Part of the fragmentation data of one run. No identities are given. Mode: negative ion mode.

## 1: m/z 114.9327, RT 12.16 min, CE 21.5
strong (>30%): 114.933 99.924
medium (5-30%): 97.930 68.994

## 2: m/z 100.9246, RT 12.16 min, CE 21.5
strong (>30%): 100.932
medium (5-30%): 99.924 100.925
weak (<5%): 100.902 100.966

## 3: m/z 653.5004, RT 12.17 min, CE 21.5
strong (>30%): 315.190 224.750 444.249 606.164 76.876

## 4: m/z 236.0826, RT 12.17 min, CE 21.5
strong (>30%): 178.040 176.025
medium (5-30%): 103.919 236.083 174.008 91.930 203.940 107.925 176.953 57.974

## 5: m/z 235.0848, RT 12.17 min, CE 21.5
strong (>30%): 145.015 146.958 90.932 103.919
medium (5-30%): 106.927 220.031

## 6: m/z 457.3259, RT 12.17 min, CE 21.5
strong (>30%): 457.325
medium (5-30%): 163.032 429.330
weak (<5%): 50.027 74.107

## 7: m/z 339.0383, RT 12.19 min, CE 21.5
strong (>30%): 339.039 176.004
medium (5-30%): 163.111 177.012 248.825

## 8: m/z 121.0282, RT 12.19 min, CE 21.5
strong (>30%): 121.028
medium (5-30%): 70.502 70.506 94.028
weak (<5%): 80.516

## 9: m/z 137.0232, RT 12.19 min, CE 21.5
strong (>30%): 93.033 137.023
medium (5-30%): 108.020 133.946
weak (<5%): 74.919

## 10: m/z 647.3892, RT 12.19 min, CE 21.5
strong (>30%): 163.033
medium (5-30%): 647.390
weak (<5%): 71.016

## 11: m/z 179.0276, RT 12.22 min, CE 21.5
strong (>30%): 179.028
medium (5-30%): 146.048 134.874 84.989 134.987
weak (<5%): 162.024 162.889 163.028 131.060 150.954

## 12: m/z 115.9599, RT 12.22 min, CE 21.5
strong (>30%): 99.924
weak (<5%): 115.963

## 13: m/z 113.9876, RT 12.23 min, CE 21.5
strong (>30%): 68.994 69.998 97.930
medium (5-30%): 113.988 59.049

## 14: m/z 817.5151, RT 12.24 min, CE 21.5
strong (>30%): 817.514
weak (<5%): 163.032 771.463 762.346 446.503 193.017 155.170

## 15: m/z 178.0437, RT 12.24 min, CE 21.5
strong (>30%): 178.043 162.025
medium (5-30%): 134.874 161.889
weak (<5%): 134.987 84.989 146.013 146.047 133.968 69.972

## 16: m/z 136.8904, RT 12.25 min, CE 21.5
strong (>30%): 136.891 93.033
weak (<5%): 108.020

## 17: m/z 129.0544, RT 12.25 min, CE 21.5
strong (>30%): 99.924 84.937 85.028
medium (5-30%): 101.023 84.983 129.055

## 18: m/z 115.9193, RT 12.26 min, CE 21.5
strong (>30%): 115.919
medium (5-30%): 99.924
weak (<5%): 70.399

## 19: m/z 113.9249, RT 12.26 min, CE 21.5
strong (>30%): 113.925
medium (5-30%): 68.994 69.998 97.930
weak (<5%): 57.033

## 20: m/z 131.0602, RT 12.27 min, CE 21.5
strong (>30%): 131.060 113.925
medium (5-30%): 99.924 87.044 70.894
weak (<5%): 85.064 98.938

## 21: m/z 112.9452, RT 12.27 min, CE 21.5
strong (>30%): 68.994

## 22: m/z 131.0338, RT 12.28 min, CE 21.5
strong (>30%): 113.925 99.924
medium (5-30%): 87.044 131.034 85.065
weak (<5%): 98.938

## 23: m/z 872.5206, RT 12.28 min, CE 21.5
strong (>30%): 158.974 115.919
medium (5-30%): 100.932

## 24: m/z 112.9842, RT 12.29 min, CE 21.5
strong (>30%): 68.994
medium (5-30%): 112.984

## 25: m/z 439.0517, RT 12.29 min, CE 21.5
strong (>30%): 325.059 112.984
medium (5-30%): 69.010 68.994 69.006

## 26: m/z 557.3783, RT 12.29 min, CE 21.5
strong (>30%): 557.378 163.033
medium (5-30%): 245.075 529.383 539.369 162.025 61.932
weak (<5%): 147.056

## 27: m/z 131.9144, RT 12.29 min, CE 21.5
strong (>30%): 115.919
medium (5-30%): 99.924 100.932

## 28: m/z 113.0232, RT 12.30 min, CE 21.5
strong (>30%): 68.994

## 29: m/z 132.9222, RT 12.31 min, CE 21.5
strong (>30%): 115.919
medium (5-30%): 132.922 100.932

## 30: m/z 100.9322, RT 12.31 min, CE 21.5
strong (>30%): 100.932
medium (5-30%): 99.924 100.925
weak (<5%): 100.900 100.967

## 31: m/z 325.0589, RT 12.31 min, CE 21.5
strong (>30%): 325.059
medium (5-30%): 162.025 163.032

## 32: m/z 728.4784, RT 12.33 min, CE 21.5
strong (>30%): 158.974 115.919
medium (5-30%): 682.527 100.932 532.472

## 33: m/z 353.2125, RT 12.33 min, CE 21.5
strong (>30%): 353.212
weak (<5%): 74.963 163.203

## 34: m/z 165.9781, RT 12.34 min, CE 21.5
strong (>30%): 165.978
weak (<5%): 134.006 57.974

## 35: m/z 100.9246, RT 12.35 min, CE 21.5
strong (>30%): 100.932
medium (5-30%): 99.924 100.925
weak (<5%): 100.966 100.902

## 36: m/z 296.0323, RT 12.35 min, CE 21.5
strong (>30%): 296.032
weak (<5%): 219.235 277.218 146.154

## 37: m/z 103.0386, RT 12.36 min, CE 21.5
strong (>30%): 57.033 100.924 103.039
medium (5-30%): 99.925 59.049

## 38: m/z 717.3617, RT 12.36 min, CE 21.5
strong (>30%): 158.974 115.920
medium (5-30%): 100.932
weak (<5%): 589.905 624.654

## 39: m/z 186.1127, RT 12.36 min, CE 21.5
strong (>30%): 186.113 125.096
medium (5-30%): 158.892 142.897
weak (<5%): 141.905 115.919 89.992 176.948 65.002 146.066

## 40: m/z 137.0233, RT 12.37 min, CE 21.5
strong (>30%): 137.023 93.033
medium (5-30%): 108.020

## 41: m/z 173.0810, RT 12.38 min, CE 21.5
strong (>30%): 173.081 111.080
medium (5-30%): 99.924 116.928 115.919 59.012 100.932 154.946
weak (<5%): 127.111

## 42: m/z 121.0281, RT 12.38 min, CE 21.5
strong (>30%): 121.028
weak (<5%): 94.028 51.028

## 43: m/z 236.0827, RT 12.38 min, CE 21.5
strong (>30%): 178.040 176.025 174.009 236.083 103.919
medium (5-30%): 91.930 107.925 204.897 88.079

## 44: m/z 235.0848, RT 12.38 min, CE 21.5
strong (>30%): 145.016 71.012 90.932 146.958 102.932 106.927 103.919
medium (5-30%): 178.039 128.985 71.016

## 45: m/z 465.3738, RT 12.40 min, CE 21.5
strong (>30%): 465.374
weak (<5%): 163.033 219.028 195.065 116.910

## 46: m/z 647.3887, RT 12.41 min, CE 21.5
strong (>30%): 163.033
medium (5-30%): 647.389

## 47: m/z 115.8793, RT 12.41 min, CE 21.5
strong (>30%): 99.924
medium (5-30%): 115.878

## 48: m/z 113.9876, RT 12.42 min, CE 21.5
strong (>30%): 68.994 69.998 97.930
medium (5-30%): 113.987

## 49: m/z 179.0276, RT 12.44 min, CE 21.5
strong (>30%): 179.028
medium (5-30%): 146.048 134.986 162.025
weak (<5%): 59.012 84.989 107.083

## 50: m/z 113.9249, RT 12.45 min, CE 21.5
strong (>30%): 113.925 68.994 69.998
medium (5-30%): 97.930

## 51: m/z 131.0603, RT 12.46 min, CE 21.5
strong (>30%): 131.060
medium (5-30%): 113.925 87.044
weak (<5%): 99.924 85.064 88.012 53.942 79.100

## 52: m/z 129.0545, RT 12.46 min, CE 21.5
strong (>30%): 84.984 85.028 99.925 68.055

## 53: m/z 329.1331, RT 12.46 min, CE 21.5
strong (>30%): 163.032
weak (<5%): 245.924 283.263

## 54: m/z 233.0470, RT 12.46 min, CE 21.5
strong (>30%): 233.047 69.020 69.024
medium (5-30%): 83.049 188.941

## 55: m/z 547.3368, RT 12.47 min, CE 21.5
strong (>30%): 281.076
medium (5-30%): 547.338 281.046

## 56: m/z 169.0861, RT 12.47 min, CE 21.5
strong (>30%): 125.096 169.086
medium (5-30%): 125.060 97.064 72.908 71.048

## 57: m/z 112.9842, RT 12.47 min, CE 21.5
strong (>30%): 68.994
medium (5-30%): 112.984

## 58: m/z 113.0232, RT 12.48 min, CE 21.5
strong (>30%): 68.994

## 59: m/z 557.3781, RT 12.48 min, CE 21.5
strong (>30%): 557.379 163.032
medium (5-30%): 245.075 529.381 162.025 147.054
weak (<5%): 554.986 204.943 539.370 61.932

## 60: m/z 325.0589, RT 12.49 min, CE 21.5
strong (>30%): 325.059 162.025
medium (5-30%): 163.032

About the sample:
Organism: Solanum lycopersicum
Acquired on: Thermo Q Exactive Plus Orbitrap
Treatment: control (no waterlogging)
Material: roots
Method: C30 reversed phase, negative mode
Extract: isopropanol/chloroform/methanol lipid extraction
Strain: Moneymaker
Title: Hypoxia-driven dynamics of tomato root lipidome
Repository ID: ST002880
